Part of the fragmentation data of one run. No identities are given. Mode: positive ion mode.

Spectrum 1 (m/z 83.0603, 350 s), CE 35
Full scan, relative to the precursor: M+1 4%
msms <- data.frame(mz = c(42.0337),
  relInt = c(999))

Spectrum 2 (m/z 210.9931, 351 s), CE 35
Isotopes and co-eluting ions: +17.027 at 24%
msms <- data.frame(mz = c(43.0177, 53.0692, 59.0603, 69.0698, 70.0650, 79.0541, 81.0699, 85.9869, 93.0697, 95.0603, 95.0855, 107.0854, 109.1015, 164.9562),
  relInt = c(999, 467, 686, 497, 512, 664, 477, 482, 554, 558, 616, 593, 636, 560))

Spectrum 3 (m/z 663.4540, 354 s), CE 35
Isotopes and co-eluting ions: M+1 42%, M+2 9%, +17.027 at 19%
msms <- data.frame(mz = c(184.0730, 251.0463, 327.0775, 383.1400, 384.1436, 439.2027, 440.2065, 495.2651, 496.2689, 551.3275, 607.3907, 663.4531),
  relInt = c(63, 51, 505, 701, 49, 756, 49, 999, 76, 350, 357, 202))

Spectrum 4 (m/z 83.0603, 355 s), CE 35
msms <- data.frame(mz = c(42.0337),
  relInt = c(999))

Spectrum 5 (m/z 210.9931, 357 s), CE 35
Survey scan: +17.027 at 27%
msms <- data.frame(mz = c(43.0178, 44.0492, 48.0430, 55.0541, 63.8875, 67.0541, 69.0473, 69.0696, 70.0650, 95.0856, 107.0855, 123.0802, 180.0828, 193.1332),
  relInt = c(999, 538, 486, 687, 495, 661, 515, 630, 500, 843, 596, 697, 542, 610))

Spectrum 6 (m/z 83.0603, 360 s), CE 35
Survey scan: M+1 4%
msms <- data.frame(mz = c(42.0337),
  relInt = c(999))

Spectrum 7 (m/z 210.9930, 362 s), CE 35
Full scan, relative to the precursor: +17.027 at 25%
msms <- data.frame(mz = c(43.0177, 55.0541, 59.0601, 69.0696, 70.0649, 81.0697, 83.0491, 86.0442, 86.9456, 92.9684, 93.0695, 95.0600, 95.0854, 140.1177, 149.8514, 194.1085),
  relInt = c(999, 564, 408, 375, 317, 919, 334, 282, 313, 391, 286, 306, 675, 300, 308, 334))

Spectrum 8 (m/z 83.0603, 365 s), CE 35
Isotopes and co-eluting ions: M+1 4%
msms <- data.frame(mz = c(42.0337),
  relInt = c(999))

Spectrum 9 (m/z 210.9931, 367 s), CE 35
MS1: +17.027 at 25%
msms <- data.frame(mz = c(43.0177, 55.0540, 57.0697, 59.0603, 65.9765, 67.0541, 74.0345, 81.0696, 93.0696, 95.0854, 137.1118),
  relInt = c(999, 515, 570, 339, 350, 581, 325, 707, 529, 609, 354))

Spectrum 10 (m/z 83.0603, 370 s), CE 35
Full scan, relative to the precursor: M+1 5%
msms <- data.frame(mz = c(42.0337),
  relInt = c(999))

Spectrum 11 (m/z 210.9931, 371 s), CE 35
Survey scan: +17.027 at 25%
msms <- data.frame(mz = c(43.0178, 55.0541, 59.0603, 61.0078, 67.0541, 91.0540, 95.0489, 95.0854, 151.1228, 184.8492),
  relInt = c(999, 479, 409, 413, 565, 417, 514, 424, 516, 414))

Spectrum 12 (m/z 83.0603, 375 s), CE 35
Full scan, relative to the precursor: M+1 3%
msms <- data.frame(mz = c(42.0337),
  relInt = c(999))

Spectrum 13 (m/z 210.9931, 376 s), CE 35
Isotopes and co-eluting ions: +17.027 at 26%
msms <- data.frame(mz = c(43.0179, 55.0541, 57.0698, 59.0603, 75.0913, 81.0697, 90.0827, 93.0699, 95.0853, 133.1004, 188.9131, 193.1332, 196.9414),
  relInt = c(939, 999, 573, 655, 435, 900, 558, 697, 722, 568, 620, 669, 553))

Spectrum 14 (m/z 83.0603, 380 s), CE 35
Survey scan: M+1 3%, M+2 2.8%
msms <- data.frame(mz = c(42.0337),
  relInt = c(999))

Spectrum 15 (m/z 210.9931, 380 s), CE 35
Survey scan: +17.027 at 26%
msms <- data.frame(mz = c(43.0178, 52.0834, 55.0541, 59.0603, 67.0540, 69.0698, 74.0419, 81.0445, 81.0697, 83.0852, 95.0854, 111.1311, 125.0584, 164.0698, 165.9537),
  relInt = c(959, 369, 546, 999, 376, 552, 388, 948, 658, 480, 539, 384, 459, 443, 428))

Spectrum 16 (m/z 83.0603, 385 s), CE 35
msms <- data.frame(mz = c(42.0337),
  relInt = c(999))

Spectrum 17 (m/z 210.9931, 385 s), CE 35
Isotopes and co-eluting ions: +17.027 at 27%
msms <- data.frame(mz = c(42.9854, 43.0177, 55.0541, 57.0696, 59.0602, 67.0541, 68.9452, 74.9396, 81.0699, 95.0853, 109.0645, 151.1226, 193.1332),
  relInt = c(291, 999, 501, 381, 491, 468, 342, 345, 417, 546, 374, 360, 417))

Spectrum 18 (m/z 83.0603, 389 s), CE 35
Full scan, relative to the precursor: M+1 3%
msms <- data.frame(mz = c(42.0337),
  relInt = c(999))

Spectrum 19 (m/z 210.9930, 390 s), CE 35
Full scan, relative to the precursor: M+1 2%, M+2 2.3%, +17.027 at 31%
msms <- data.frame(mz = c(42.0337, 42.0406, 43.0177, 46.9420, 47.0241, 57.0698, 58.0651, 59.0603, 81.0696, 82.0523, 92.0550, 93.0696, 95.0852, 148.1543, 151.1227),
  relInt = c(466, 365, 981, 330, 326, 482, 346, 999, 399, 389, 353, 643, 546, 292, 361))

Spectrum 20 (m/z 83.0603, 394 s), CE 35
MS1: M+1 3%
msms <- data.frame(mz = c(42.0337),
  relInt = c(999))

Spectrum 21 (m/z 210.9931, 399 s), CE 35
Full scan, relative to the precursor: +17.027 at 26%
msms <- data.frame(mz = c(41.0136, 41.0385, 43.0178, 52.0425, 55.0540, 59.0602, 67.0540, 81.0697, 81.9834, 95.0604, 95.0854, 109.0646, 125.0960, 151.1226, 188.8774),
  relInt = c(393, 579, 971, 483, 636, 999, 688, 912, 466, 613, 915, 539, 547, 460, 537))

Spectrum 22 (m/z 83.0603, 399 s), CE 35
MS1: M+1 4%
msms <- data.frame(mz = c(42.0337),
  relInt = c(999))

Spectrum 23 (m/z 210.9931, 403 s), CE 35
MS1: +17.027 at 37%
msms <- data.frame(mz = c(41.0552, 43.0177, 44.0129, 55.0541, 57.0698, 59.0602, 81.0443, 81.0696, 83.8910, 94.8698, 95.0600, 95.0853, 107.0854, 108.0755, 131.0493, 133.0542, 193.1330),
  relInt = c(401, 999, 391, 812, 592, 916, 654, 529, 483, 457, 567, 652, 477, 440, 484, 508, 820))

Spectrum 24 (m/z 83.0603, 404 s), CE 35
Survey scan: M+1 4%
msms <- data.frame(mz = c(42.0337),
  relInt = c(999))

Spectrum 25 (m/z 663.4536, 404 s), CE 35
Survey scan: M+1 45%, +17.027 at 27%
msms <- data.frame(mz = c(251.0464, 327.0780, 383.1405, 439.2030, 440.2060, 495.2654, 496.2684, 551.3282, 607.3909, 663.4532),
  relInt = c(49, 440, 699, 720, 46, 999, 69, 339, 348, 210))

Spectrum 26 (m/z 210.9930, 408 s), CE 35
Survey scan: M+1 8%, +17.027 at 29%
msms <- data.frame(mz = c(43.0178, 55.0541, 59.0602, 67.0540, 72.0807, 79.0539, 81.0697, 95.0603, 95.0852, 152.1271, 173.0573),
  relInt = c(999, 495, 910, 514, 497, 449, 642, 526, 574, 438, 423))

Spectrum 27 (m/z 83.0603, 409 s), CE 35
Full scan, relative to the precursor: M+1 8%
msms <- data.frame(mz = c(42.0337),
  relInt = c(999))

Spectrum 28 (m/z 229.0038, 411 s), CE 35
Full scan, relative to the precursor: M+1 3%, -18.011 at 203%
msms <- data.frame(mz = c(43.0177, 55.0541, 57.0698, 60.0442, 67.0541, 69.0696, 73.9081, 81.0698, 85.9452, 95.0853, 109.1009, 127.9559, 145.9664, 146.9662, 163.9770, 164.9405, 187.9770, 205.9877, 206.9874),
  relInt = c(871, 404, 402, 999, 465, 469, 255, 545, 340, 898, 360, 692, 962, 604, 670, 416, 395, 419, 462))

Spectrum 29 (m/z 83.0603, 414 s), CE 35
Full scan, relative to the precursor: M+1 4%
msms <- data.frame(mz = c(42.0337),
  relInt = c(999))

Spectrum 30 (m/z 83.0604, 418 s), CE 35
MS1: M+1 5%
msms <- data.frame(mz = c(42.0337),
  relInt = c(999))

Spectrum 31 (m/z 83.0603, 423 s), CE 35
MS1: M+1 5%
msms <- data.frame(mz = c(42.0337),
  relInt = c(999))

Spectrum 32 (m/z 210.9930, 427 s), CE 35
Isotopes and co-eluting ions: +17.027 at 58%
msms <- data.frame(mz = c(43.0178, 44.0494, 55.0540, 81.0696, 151.1226),
  relInt = c(999, 436, 428, 721, 501))

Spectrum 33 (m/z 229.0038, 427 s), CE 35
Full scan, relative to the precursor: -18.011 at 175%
msms <- data.frame(mz = c(43.0178, 55.0541, 57.0696, 59.0601, 60.0443, 67.0541, 95.0853, 113.1010, 127.9558, 145.9664, 146.9664, 182.0062, 188.9788, 206.9881),
  relInt = c(514, 439, 456, 339, 589, 587, 487, 327, 340, 999, 700, 357, 304, 323))

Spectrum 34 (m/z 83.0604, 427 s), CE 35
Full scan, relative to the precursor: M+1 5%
msms <- data.frame(mz = c(42.0337),
  relInt = c(999))

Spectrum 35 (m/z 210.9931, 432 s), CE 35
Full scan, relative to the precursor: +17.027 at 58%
msms <- data.frame(mz = c(43.0178, 70.0651, 81.0698, 89.9526, 90.0806, 105.0700, 134.9716, 169.9969, 184.1198),
  relInt = c(999, 970, 670, 699, 663, 750, 711, 659, 644))

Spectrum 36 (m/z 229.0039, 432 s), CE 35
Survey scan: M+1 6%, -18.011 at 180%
msms <- data.frame(mz = c(43.0178, 43.9442, 59.0602, 60.0442, 81.0697, 95.0853, 109.1012, 127.9559, 128.9558, 145.9665, 146.9667, 164.9770, 165.0816, 206.9889),
  relInt = c(688, 318, 335, 385, 384, 706, 364, 448, 325, 999, 912, 530, 329, 394))

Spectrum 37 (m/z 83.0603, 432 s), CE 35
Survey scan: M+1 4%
msms <- data.frame(mz = c(42.0337),
  relInt = c(999))

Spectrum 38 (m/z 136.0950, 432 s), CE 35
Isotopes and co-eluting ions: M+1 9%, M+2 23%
msms <- data.frame(mz = c(91.0540, 92.0574, 119.0350, 119.0682, 136.0948),
  relInt = c(41, 999, 42, 60, 385))

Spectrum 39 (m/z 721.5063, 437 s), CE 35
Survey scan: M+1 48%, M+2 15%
msms <- data.frame(mz = c(86.0963, 124.9996, 133.8790, 184.0732, 199.8361, 274.2979, 282.1177, 311.0269, 409.7820, 456.2105),
  relInt = c(105, 79, 50, 999, 54, 56, 50, 62, 66, 58))

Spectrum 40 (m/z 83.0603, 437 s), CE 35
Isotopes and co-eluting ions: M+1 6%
msms <- data.frame(mz = c(42.0337),
  relInt = c(999))

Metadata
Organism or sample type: Homo sapiens
MS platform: Thermo Orbitrap Fusion Lumos Tribrid
Health: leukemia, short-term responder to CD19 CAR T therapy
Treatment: untreated control
Material: CAR-T cells
Method: HILIC positive mode
This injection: outcome: Short term responders
Title: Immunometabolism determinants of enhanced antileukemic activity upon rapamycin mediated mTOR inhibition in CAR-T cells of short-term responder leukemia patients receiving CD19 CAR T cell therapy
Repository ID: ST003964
